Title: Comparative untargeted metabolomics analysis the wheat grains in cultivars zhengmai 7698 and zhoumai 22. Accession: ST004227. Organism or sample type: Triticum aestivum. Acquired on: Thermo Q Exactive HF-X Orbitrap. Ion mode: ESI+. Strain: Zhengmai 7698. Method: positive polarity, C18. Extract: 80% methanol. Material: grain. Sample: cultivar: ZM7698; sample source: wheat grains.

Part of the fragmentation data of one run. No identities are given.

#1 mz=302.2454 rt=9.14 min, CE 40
strong (>30%): 302.245
weak (<5%): 300.955 302.144 302.287 300.997

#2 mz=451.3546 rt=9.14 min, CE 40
strong (>30%): 451.354
medium (5-30%): 300.975
weak (<5%): 90.977 86.097 65.998 220.083 107.862 74.100

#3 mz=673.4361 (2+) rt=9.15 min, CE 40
strong (>30%): 104.107 804.546 542.320 483.248 146.982
medium (5-30%): 262.082 203.008 300.948 805.548 745.476 502.329 543.322 621.486 711.179 300.990 184.074 95.086 105.111 746.469 124.999 163.015 578.497 93.070 437.123 253.896 326.838 303.218
weak (<5%): 106.337

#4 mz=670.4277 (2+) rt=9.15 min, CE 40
strong (>30%): 104.107 670.427 502.329
medium (5-30%): 319.195 530.308 213.734 337.205 125.000 180.957 163.016 1236.746 198.968 838.524 184.074 503.335 473.198 530.808 599.503 95.086 162.947 956.508 371.181
weak (<5%): 1237.741 136.931 682.279 558.287 443.253 154.941 455.184 839.530 105.110 181.026 499.213 320.196 98.984 502.265

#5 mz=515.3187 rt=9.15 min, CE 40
strong (>30%): 515.319
weak (<5%): 300.943 300.986 154.942 104.107 203.053 136.931 460.213 362.237 457.234 172.952 350.236 185.042 84.960 259.078 90.977 317.207 501.322

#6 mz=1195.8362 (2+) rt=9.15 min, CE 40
strong (>30%): 804.550 300.944 301.004 745.472 805.552 221.688
medium (5-30%): 221.667 1586.088 1195.841 712.654 655.295 621.485 923.088 1200.371 244.144 198.089 785.894 235.874 221.644

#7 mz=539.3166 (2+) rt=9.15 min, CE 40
strong (>30%): 539.317 104.107
medium (5-30%): 86.097 319.195 184.074
weak (<5%): 509.777 502.330 180.958 337.205 473.198 974.520 300.968 125.000 162.948 136.931 198.969 455.188 510.278 240.101 81.071 154.942 105.111 558.287 975.515 210.969 163.016 95.086 148.533 157.538 503.334 320.199 129.525 443.259 337.275 172.953 181.027

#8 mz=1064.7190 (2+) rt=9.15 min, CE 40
strong (>30%): 214.104 544.323 146.982 543.324
medium (5-30%): 300.967 542.319 804.553 484.251 485.250 545.332 483.246 961.381 893.393 214.082 805.548 486.258 175.137 367.572 832.867 253.206 676.575 160.259 169.432

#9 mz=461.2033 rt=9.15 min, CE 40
strong (>30%): 461.204
medium (5-30%): 124.938
weak (<5%): 300.951 180.964 198.975

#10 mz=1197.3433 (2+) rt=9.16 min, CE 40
strong (>30%): 1061.654 542.322 483.248 216.586
medium (5-30%): 804.550 806.563 980.527 300.968 216.613 1589.128 807.570 805.550 1129.632 745.479 337.274 625.124 1446.084 199.143 1424.888 164.339
weak (<5%): 291.845

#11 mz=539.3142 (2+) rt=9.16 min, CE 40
strong (>30%): 539.316 104.107
medium (5-30%): 86.097 319.195 184.074 502.330 509.777 213.522 180.957
weak (<5%): 473.198 974.520 337.206 125.000 162.947 105.111 510.278 163.016 136.931 198.968 558.289 154.942 240.100 455.189 81.071 95.086 210.969 157.538 975.523 503.334 300.968 181.026 192.958 148.532 279.647 129.525 203.048

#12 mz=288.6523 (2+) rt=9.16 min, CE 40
strong (>30%): 90.977 220.935
medium (5-30%): 184.074 104.107 240.100 272.160 150.050 86.097 256.002 272.658 67.055 81.071 336.169 257.064 149.548
weak (<5%): 125.000 150.548 300.978 95.086 241.103 69.071 335.165 279.130 55.055 214.941 57.071 171.139 79.055 93.070 62.490 257.005 281.663 181.026 279.647 185.078 281.165

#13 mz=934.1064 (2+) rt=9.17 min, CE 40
strong (>30%): 866.520 804.549 300.965 146.981 542.318 502.332 483.247
medium (5-30%): 745.475 543.321 710.166 805.550 180.957 1324.860 621.489 806.563 319.195 484.247 163.015 337.204 541.744 443.258 586.283 492.418 408.207 818.767 1007.925

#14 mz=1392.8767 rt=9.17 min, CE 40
strong (>30%): 805.555 1324.888 146.982 104.108 804.551 542.322
medium (5-30%): 543.325 483.247 746.484 1325.892 806.565 745.477 1243.777 484.250 622.489
weak (<5%): 109.101 300.955 621.484 1392.857 534.351 1324.524 337.275 1289.759 600.507 107.086 1323.895 121.101 886.666 599.505 1287.776 805.379 133.102 105.070 1079.709 123.117 105.111

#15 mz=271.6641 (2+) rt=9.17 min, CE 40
strong (>30%): 149.549 104.107
medium (5-30%): 140.544 156.557 150.050 280.080 240.100 67.055 81.071 158.554 86.097 95.086 321.227 121.536 213.505 130.541 69.071 156.975 213.531 184.074 55.055 298.091 161.057 242.064 150.548 182.991 243.646
weak (<5%): 280.665 303.217 141.044 109.101 125.000 135.003 157.058 93.070 239.017

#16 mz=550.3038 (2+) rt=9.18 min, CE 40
strong (>30%): 104.107
medium (5-30%): 893.402 319.195 86.097 203.008 337.205 502.329 262.081 894.406
weak (<5%): 601.161 996.500 180.957 105.111 557.133 300.953 550.299 558.285 660.237 162.947 320.199 382.170 146.982 198.968 338.209 206.056 125.000 657.188 410.763 473.198 503.333 163.016 520.768 716.266 282.905 613.163 997.513

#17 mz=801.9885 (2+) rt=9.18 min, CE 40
strong (>30%): 502.330 542.322 214.467 483.250 214.493 661.924 146.982 503.330 300.962 125.000
medium (5-30%): 163.016 319.195 662.428 1102.767 543.321 1101.752 504.342 184.074 803.543 521.299 484.251 1103.777 180.958 822.529 337.205 820.516 1100.752 522.302 599.498 870.097 152.497 165.935 332.920 145.057

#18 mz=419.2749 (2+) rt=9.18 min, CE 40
strong (>30%): 279.647
medium (5-30%): 280.148 157.537 148.532 184.073 129.524 104.107 319.194 86.097 112.991 138.530
weak (<5%): 240.099 270.641 337.205 125.000 502.330 120.519 164.545 131.002 280.650 180.957 242.629 210.968 81.071 67.055 149.540 158.039 162.947 241.104 473.198 166.543 335.163 136.931 288.652 296.056 271.143

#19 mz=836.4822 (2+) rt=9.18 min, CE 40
strong (>30%): 215.041 542.319 146.982 483.246
medium (5-30%): 215.017 300.975 543.324 768.548 804.553 866.508 283.452 149.426

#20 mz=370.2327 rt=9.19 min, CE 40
strong (>30%): 302.246 90.977
medium (5-30%): 355.070 91.058 285.010 73.048 303.249 268.978
weak (<5%): 215.044 215.003 338.200 299.061 302.276 167.055 105.073 89.060 266.999 84.960 149.046 107.052 133.087

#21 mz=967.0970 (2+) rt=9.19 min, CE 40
strong (>30%): 300.983 300.938 461.202 711.117 542.326
medium (5-30%): 146.982 483.249 899.429 804.555 1642.026 710.978 685.362 750.110 1571.971 651.453 636.144 281.675

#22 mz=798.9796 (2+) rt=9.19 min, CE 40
strong (>30%): 519.294 521.309
medium (5-30%): 184.074 539.314 216.369 798.985 1493.846 243.084 974.517 319.195 337.274 539.816 1494.858 125.000 502.331 185.043 335.258 135.117 127.039 198.090 473.195 180.957 337.205

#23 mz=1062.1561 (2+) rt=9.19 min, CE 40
strong (>30%): 542.322 483.248
medium (5-30%): 543.325 146.982 484.251 337.273
weak (<5%): 300.944 300.988 439.223 623.441 712.812 534.357 338.275 483.309

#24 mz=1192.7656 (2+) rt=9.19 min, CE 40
strong (>30%): 542.323 215.808 483.246 997.498 1061.649 804.552 802.041
medium (5-30%): 300.952 215.782 502.331 1062.652 1323.873 543.321 802.543 319.195 184.074 894.401 661.932 806.559 1876.118 484.250 210.070 503.329 805.569 255.027 235.986

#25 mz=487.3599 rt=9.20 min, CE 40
strong (>30%): 487.361
medium (5-30%): 473.198
weak (<5%): 154.942 455.187 136.931 210.968 172.952 228.979 213.917 319.195 337.206 305.157 213.876 192.958 474.202 90.977 118.921 300.976

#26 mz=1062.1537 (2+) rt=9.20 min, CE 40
strong (>30%): 542.322 483.249
medium (5-30%): 543.326 146.982 213.451 484.252 337.275
weak (<5%): 300.969 534.357 439.221 623.437 543.419

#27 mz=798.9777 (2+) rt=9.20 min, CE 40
strong (>30%): 519.293 521.308
medium (5-30%): 213.667 539.312 243.085 213.641 184.074 335.260 337.274 127.039 121.101 539.817 1493.855 319.195 185.043 125.000 300.947 135.117 974.520

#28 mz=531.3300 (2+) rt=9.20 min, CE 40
strong (>30%): 104.107
medium (5-30%): 86.097 502.332 195.003 300.959 204.064 321.227 125.000 184.073 542.310 522.320 262.958 337.274 486.282
weak (<5%): 81.071 195.058 163.016 182.991 95.086 354.188 240.101 522.819 501.783 174.527 239.018 503.335 105.111 958.550 363.194 109.102 349.186 322.032 303.218 712.661 183.533 463.213

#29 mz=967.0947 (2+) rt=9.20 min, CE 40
strong (>30%): 300.966 710.031
medium (5-30%): 542.322 899.417 686.369 461.203 522.313 685.368 710.950 289.307 162.282 157.472 815.958 160.696

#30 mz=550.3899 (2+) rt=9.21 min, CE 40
strong (>30%): 104.107 319.194
medium (5-30%): 337.205 502.329 893.401 86.097 203.008 894.404 262.082
weak (<5%): 601.162 180.957 996.499 503.334 410.761 163.016 320.199 105.111 146.982 558.288 125.000 557.135 198.968 162.947 351.223 338.208 382.171 660.234 300.950 184.073 206.055 149.549 411.283 716.263 81.071 613.161 358.633

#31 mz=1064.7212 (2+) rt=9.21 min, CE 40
strong (>30%): 543.326 544.328 542.322 300.975 485.254 484.248 146.982 804.550 545.330 483.247 961.389 893.398
medium (5-30%): 216.540 216.521 300.926 711.484 486.257 216.561 216.501 805.558 621.485 503.331 806.551 524.206 154.824

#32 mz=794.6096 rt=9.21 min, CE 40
strong (>30%): 794.611
weak (<5%): 484.323 216.131 216.157 86.097 502.329 300.981 494.315 300.948 250.885 222.197 237.026

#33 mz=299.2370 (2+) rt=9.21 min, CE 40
strong (>30%): 299.237 168.614 159.609
medium (5-30%): 169.116 175.622 160.111 55.055
weak (<5%): 177.619 56.966 180.122 126.567 69.071 240.128 135.573 133.575 213.517 238.111 129.572 213.540 176.124 319.749 184.065 81.070 158.601 142.581 169.617 140.583 128.565 120.568 101.541 252.127 254.143 95.085 167.607 336.221 198.080

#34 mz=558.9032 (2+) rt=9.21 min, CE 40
strong (>30%): 279.647 104.107 280.264 263.237 213.453 256.264 95.086 245.226 81.070
medium (5-30%): 109.102 86.097 499.221 319.194 157.537 280.149 83.086 97.102 184.073 300.955 123.117 337.206 133.101 107.086 93.070 148.533 129.525 135.117 149.133 121.101 161.133 335.167 137.132 506.736 500.224 119.086 114.092

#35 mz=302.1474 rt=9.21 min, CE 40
strong (>30%): 302.246
weak (<5%): 300.954 302.324 302.165

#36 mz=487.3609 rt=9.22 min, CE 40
strong (>30%): 487.361
medium (5-30%): 473.198
weak (<5%): 136.931 154.942 455.187 210.968 172.952 305.157 228.978 300.979 319.193 337.207 90.977 350.893 192.958 288.921

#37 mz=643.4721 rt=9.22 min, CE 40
strong (>30%): 364.216 336.221 318.211
medium (5-30%): 84.960 316.195 334.205 216.945 365.220
weak (<5%): 238.112 56.965 337.224 540.149 240.127 461.204 252.127 364.163 262.082 86.097 336.174 319.214 128.002 300.953 203.008 332.192 248.923 350.237 314.180 184.065 336.269 96.984 104.108 463.208 266.143 109.992 336.257 146.012

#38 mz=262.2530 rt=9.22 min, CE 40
strong (>30%): 95.086 81.070 67.055 109.101
medium (5-30%): 123.117 245.227 93.070 79.055 121.101 107.086 262.253 69.071 133.101 137.133 55.055 91.055 83.086 149.133 135.117 119.086 147.117 105.070 161.133 163.148 175.148 57.071 151.148 97.102
weak (<5%): 189.164 165.164 97.065 99.081 111.081 85.065 71.086 113.096

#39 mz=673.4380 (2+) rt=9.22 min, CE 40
strong (>30%): 104.107 542.320 804.548 146.982 673.437 483.249
medium (5-30%): 745.477 203.008 300.962 262.081 502.331 805.547 621.487 543.322 184.074 163.016 95.086 125.000 746.483 622.382 709.667 105.111 503.333 206.055
weak (<5%): 109.101 570.171 709.547 98.985 1084.783 198.968 751.095 322.226 464.452 1019.087 103.582 152.610

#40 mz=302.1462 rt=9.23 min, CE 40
strong (>30%): 215.335
